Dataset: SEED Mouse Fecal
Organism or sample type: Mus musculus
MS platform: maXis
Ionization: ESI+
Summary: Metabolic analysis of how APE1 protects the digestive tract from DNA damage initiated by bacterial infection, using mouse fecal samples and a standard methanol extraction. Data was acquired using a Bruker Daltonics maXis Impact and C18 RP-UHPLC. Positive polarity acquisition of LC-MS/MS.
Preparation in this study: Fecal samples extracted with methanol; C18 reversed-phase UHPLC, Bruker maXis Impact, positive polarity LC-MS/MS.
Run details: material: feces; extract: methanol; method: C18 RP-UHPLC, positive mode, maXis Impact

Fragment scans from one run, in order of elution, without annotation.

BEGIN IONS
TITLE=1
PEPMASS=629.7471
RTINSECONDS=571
99.0788 5
121.0622 5
123.0410 15
137.0567 10
138.0635 4
165.0496 4
181.0822 7
183.0611 4
193.0812 4
195.0959 8
197.0765 5
209.0760 10
223.0913 6
237.1065 5
255.1171 11
283.1094 4
311.1485 7
325.1611 4
329.1540 11
627.4946 5
627.9011 6
629.7451 100
END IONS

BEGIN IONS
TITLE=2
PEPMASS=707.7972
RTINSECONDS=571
97.0638 3
99.0802 3
115.0733 3
123.0400 5
133.0852 5
137.0564 3
165.0515 3
181.0817 6
183.0591 3
195.0980 4
197.0761 6
211.0923 3
223.0935 3
237.1078 4
255.1180 3
269.1331 3
271.1131 4
313.1593 3
329.1534 6
403.1860 4
705.3475 3
707.7930 100
END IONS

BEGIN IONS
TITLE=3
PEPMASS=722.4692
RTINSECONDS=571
117.0897 3
123.0410 8
133.0849 3
137.0570 5
175.1312 4
179.0651 3
181.0824 8
193.0825 3
195.0970 4
197.0778 4
209.0746 5
211.0908 6
237.1099 6
253.1038 3
255.1171 5
325.1602 4
329.1546 5
341.1560 4
403.1881 3
415.1897 3
719.5404 3
722.4670 100
END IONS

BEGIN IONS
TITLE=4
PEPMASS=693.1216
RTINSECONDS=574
97.0642 3
99.0817 2
115.0746 3
117.0907 3
123.0403 6
133.0834 4
137.0558 4
181.0807 6
193.0831 2
195.0991 4
197.0788 5
209.0777 4
211.0920 2
237.1076 4
255.1194 3
329.1552 6
385.1801 2
387.1964 3
389.2432 3
447.2850 3
621.4072 2
693.1180 100
END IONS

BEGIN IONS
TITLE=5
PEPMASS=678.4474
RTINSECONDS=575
117.0897 5
123.0408 9
137.0544 5
157.1213 2
175.1336 2
181.0821 4
193.0819 3
195.0956 4
197.0774 4
209.0766 4
211.0911 3
255.1152 3
311.1419 3
329.1541 4
345.1488 3
369.1819 3
389.2463 3
675.4316 3
675.5081 4
675.6777 2
675.9304 3
678.4423 100
END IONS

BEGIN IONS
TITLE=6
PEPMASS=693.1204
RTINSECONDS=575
117.0907 3
123.0412 7
137.0567 7
157.1202 3
175.1322 3
181.0821 4
193.0804 3
197.0768 6
209.0767 4
211.0923 3
223.0900 4
237.1102 4
255.1159 5
271.1152 2
295.1456 3
329.1531 7
387.1961 3
389.2405 3
505.3242 3
679.4598 2
691.4993 3
693.1162 100
END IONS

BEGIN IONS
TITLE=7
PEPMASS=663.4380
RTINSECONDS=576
115.0739 3
117.0892 6
123.0405 9
137.0547 6
175.1313 7
181.0823 5
193.0807 4
195.0942 5
197.0806 6
235.1279 3
237.1068 4
253.1353 3
255.1185 5
271.1089 4
329.1536 5
341.1497 3
447.2878 5
495.2582 4
551.3240 3
660.5148 5
661.5025 4
663.4329 100
END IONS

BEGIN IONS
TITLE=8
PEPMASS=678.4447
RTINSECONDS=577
117.0902 4
123.0409 7
137.0561 8
157.1209 3
163.0711 3
175.1315 4
181.0826 5
193.0825 3
195.0974 4
197.0775 5
209.0734 3
211.0900 4
237.1082 4
255.1172 4
329.1544 6
369.1851 3
396.2355 3
447.2925 3
621.4058 3
675.4241 4
675.5038 3
678.4423 100
END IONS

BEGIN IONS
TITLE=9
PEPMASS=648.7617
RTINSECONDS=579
117.0905 4
123.0405 9
137.0561 5
181.0818 5
183.0607 5
193.0806 4
195.0963 5
197.0761 6
223.0932 3
237.1066 5
255.1185 5
271.1132 5
295.1467 4
313.1608 3
329.1515 7
341.1520 3
345.1443 5
505.3276 3
645.4984 3
645.5327 3
646.5275 4
648.7574 100
END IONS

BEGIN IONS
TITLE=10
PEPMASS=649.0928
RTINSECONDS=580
115.0750 3
117.0888 4
123.0408 10
137.0561 4
175.1298 3
181.0817 4
183.0624 3
193.0786 3
195.0967 4
197.0769 7
209.0788 3
237.1053 4
251.1242 4
255.1183 6
329.1535 9
341.1502 3
389.2473 3
447.2903 5
563.3666 3
647.3094 3
647.5163 3
649.0902 100
END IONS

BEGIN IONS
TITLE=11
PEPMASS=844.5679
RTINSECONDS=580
117.0895 2
123.0405 1
157.0998 1
157.1212 1
175.1320 2
181.0817 1
195.0967 1
197.0764 1
237.1100 1
389.2466 2
447.2862 2
448.2913 1
505.3267 2
506.3300 1
563.3688 2
621.4086 3
679.4450 2
680.4550 1
737.4978 1
738.4931 1
795.5294 1
844.5674 100
END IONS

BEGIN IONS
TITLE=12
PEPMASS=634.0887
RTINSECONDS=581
117.0905 4
123.0404 10
137.0562 5
181.0795 6
195.0979 5
197.0759 11
209.0758 3
211.0914 5
223.0910 5
237.1081 4
255.1177 7
313.1602 3
329.1536 13
447.2828 5
505.3304 4
631.3163 3
631.4038 9
631.5131 5
631.6465 6
631.8997 9
632.4029 3
634.0801 100
END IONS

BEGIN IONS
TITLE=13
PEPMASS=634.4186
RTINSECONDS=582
123.0399 9
123.0792 3
137.0551 6
181.0811 6
195.0960 3
197.0756 5
209.0758 6
211.0908 3
235.1278 3
255.1158 7
295.1450 4
329.1526 12
345.1496 3
389.2426 3
447.2875 3
505.3267 3
571.4926 4
631.3992 5
631.4546 4
631.5078 4
631.6503 4
634.4139 100
END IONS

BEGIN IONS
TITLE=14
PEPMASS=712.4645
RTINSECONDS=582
117.0897 3
123.0399 8
137.0554 4
175.1310 3
181.0811 4
193.0817 3
195.0958 3
197.0749 5
209.0764 3
211.0917 3
223.0922 2
237.1076 5
251.1216 3
253.0999 2
255.1166 3
325.1573 3
329.1513 4
341.1561 2
369.1851 3
385.1817 2
397.1770 3
712.4615 100
END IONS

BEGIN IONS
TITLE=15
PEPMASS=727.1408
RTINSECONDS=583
117.0903 2
123.0411 6
137.0548 5
175.1314 3
181.0810 5
183.0599 3
193.0816 4
195.0962 4
197.0747 3
209.0766 3
211.0914 3
237.1054 2
251.1200 2
255.1171 3
329.1505 3
367.1686 2
369.1801 3
556.3405 2
725.2208 2
725.3672 3
725.4749 5
727.1375 100
END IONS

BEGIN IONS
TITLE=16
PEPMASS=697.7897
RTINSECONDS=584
117.0888 5
123.0399 6
123.0796 2
137.0543 4
179.0638 3
181.0808 6
197.0761 4
209.0764 6
221.1117 2
223.0934 3
237.1053 5
253.1008 3
255.1161 3
267.1159 2
295.1468 2
323.1418 3
329.1527 3
337.1570 2
385.1783 3
389.2458 2
695.4501 3
697.7869 100
END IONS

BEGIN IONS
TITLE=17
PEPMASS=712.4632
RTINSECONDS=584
123.0408 4
123.0798 2
137.0554 4
175.1308 2
177.0876 2
181.0802 2
193.0810 2
195.0952 3
197.0741 4
209.0744 4
211.0901 2
237.1052 3
251.1220 2
255.1159 3
329.1527 3
349.1928 2
365.1836 2
385.1766 2
397.1717 2
403.1928 2
563.3681 2
712.4611 100
END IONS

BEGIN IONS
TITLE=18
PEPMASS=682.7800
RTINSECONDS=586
115.0729 4
117.0894 3
123.0399 10
137.0567 4
175.1300 3
181.0812 6
195.0950 3
197.0748 4
209.0747 4
211.0898 3
221.1119 3
237.1062 4
251.1225 3
253.1009 4
255.1176 5
311.1425 3
329.1541 4
385.1745 3
679.1815 3
679.4327 4
679.6807 4
682.7773 100
END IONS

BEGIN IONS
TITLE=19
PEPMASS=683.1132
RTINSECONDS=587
117.0891 4
123.0399 6
137.0547 2
175.1288 3
179.0658 2
179.1035 2
181.0818 4
193.0821 2
195.0956 3
209.0748 2
211.0874 2
221.1108 2
223.0897 2
237.1066 2
255.1166 3
295.1478 2
329.1500 2
341.1478 3
379.1685 2
447.2811 2
680.4410 2
683.1095 100
END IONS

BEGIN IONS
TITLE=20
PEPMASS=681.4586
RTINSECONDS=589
115.0743 27
123.0396 100
123.0800 33
137.0563 62
175.1301 32
181.0811 47
193.0813 27
195.0952 35
197.0742 52
209.0768 33
237.1047 27
255.1158 29
267.1172 28
389.2430 46
461.2823 29
505.3286 30
677.7669 61
678.1041 62
678.4337 56
678.9257 31
679.3383 34
679.4408 50
END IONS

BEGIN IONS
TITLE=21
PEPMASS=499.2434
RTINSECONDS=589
121.0607 22
123.0394 100
123.0780 22
137.0542 25
179.0652 22
181.0814 50
183.0585 28
193.0810 32
195.0952 20
197.0746 31
209.0753 28
221.1114 19
223.0907 25
235.1270 21
237.1057 32
253.1004 24
255.1156 40
267.1157 25
293.1290 19
293.1681 26
295.1457 24
499.2448 22
END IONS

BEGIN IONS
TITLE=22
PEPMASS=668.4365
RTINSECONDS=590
117.0894 4
123.0396 8
137.0560 6
157.1207 2
181.0807 3
193.0806 3
197.0745 4
209.0758 3
221.1117 3
223.0924 3
237.1049 3
253.1007 3
255.1155 4
293.1275 2
323.1408 2
329.1502 5
341.1517 2
447.2867 4
666.4371 2
666.6824 3
666.9305 3
668.4343 100
END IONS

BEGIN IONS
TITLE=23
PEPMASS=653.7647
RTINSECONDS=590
117.0895 6
123.0398 12
123.0789 5
137.0552 4
175.1295 5
177.0848 3
181.0812 7
183.0587 4
193.0792 4
197.0757 6
209.0744 5
211.0900 3
221.1119 4
237.1069 4
255.1173 4
313.1589 3
329.1521 7
335.1757 3
341.1533 4
351.1675 4
447.2829 4
653.7598 100
END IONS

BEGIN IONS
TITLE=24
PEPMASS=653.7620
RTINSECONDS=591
117.0885 4
123.0392 5
137.0550 3
175.1299 2
181.0775 3
193.0793 2
195.0966 3
197.0747 3
209.0768 3
223.0894 2
235.1280 2
237.1035 3
255.1175 3
267.1161 2
295.1456 3
313.1555 2
329.1526 4
389.2423 2
447.2849 2
505.3242 2
651.3466 2
653.7588 100
END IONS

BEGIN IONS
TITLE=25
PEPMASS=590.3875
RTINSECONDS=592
123.0396 14
137.0544 6
181.0800 9
183.0587 6
193.0804 5
195.0968 5
197.0745 13
209.0771 4
211.0896 4
237.1050 6
251.1195 4
255.1172 10
271.1106 5
325.1532 4
329.1524 10
389.2474 5
529.4487 5
587.4883 22
587.5359 21
588.4879 10
588.5365 8
590.3862 100
END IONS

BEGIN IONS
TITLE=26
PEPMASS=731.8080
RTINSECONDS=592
117.0882 2
123.0397 5
123.0782 2
133.0839 2
137.0555 3
175.1282 2
181.0799 3
195.0970 2
197.0740 3
209.0745 3
211.0902 2
237.1048 2
253.0996 2
253.1356 2
255.1165 3
283.1091 2
295.1473 2
329.1501 2
369.1803 2
385.1739 2
729.5931 2
731.8066 100
END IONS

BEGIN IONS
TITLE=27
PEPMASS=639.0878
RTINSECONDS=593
87.0432 3
108.0832 3
117.0889 3
123.0394 9
137.0550 5
157.1193 3
181.0804 7
193.0804 3
195.0949 3
197.0756 8
209.0760 6
211.0913 3
221.1094 4
223.0909 3
237.1051 4
325.1551 3
329.1530 4
341.1506 5
447.2870 4
505.3226 3
637.3452 3
639.0822 100
END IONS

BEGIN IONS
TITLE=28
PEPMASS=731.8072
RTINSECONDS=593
123.0394 4
137.0550 3
175.1305 2
177.1110 1
181.0804 2
193.0792 2
195.0959 2
197.0751 3
209.0727 3
211.0887 2
223.0903 2
235.1265 1
237.1047 2
255.1144 3
329.1497 4
341.1504 2
369.1775 3
385.1726 2
418.2450 2
729.5381 2
729.5811 3
731.8055 100
END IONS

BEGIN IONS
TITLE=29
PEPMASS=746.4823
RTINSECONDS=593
89.0579 2
115.0741 2
117.0892 4
123.0387 5
133.0840 2
179.0647 3
181.0793 4
193.0792 2
195.0962 3
197.0751 3
211.0915 4
237.1061 3
251.1213 2
253.0993 2
255.1159 5
329.1507 3
367.1647 2
385.1731 3
425.2033 2
447.2799 3
743.5944 3
746.4799 100
END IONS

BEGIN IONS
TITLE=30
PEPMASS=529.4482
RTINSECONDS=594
123.0402 18
123.0782 5
137.0548 10
179.0647 4
181.0803 13
193.0807 4
195.0961 8
197.0752 7
207.0938 4
209.0750 9
211.0905 6
223.0918 5
237.1036 4
255.1149 8
267.1155 7
269.1288 4
283.1091 4
311.1415 4
329.1516 4
527.3862 7
527.4323 18
529.4479 100
END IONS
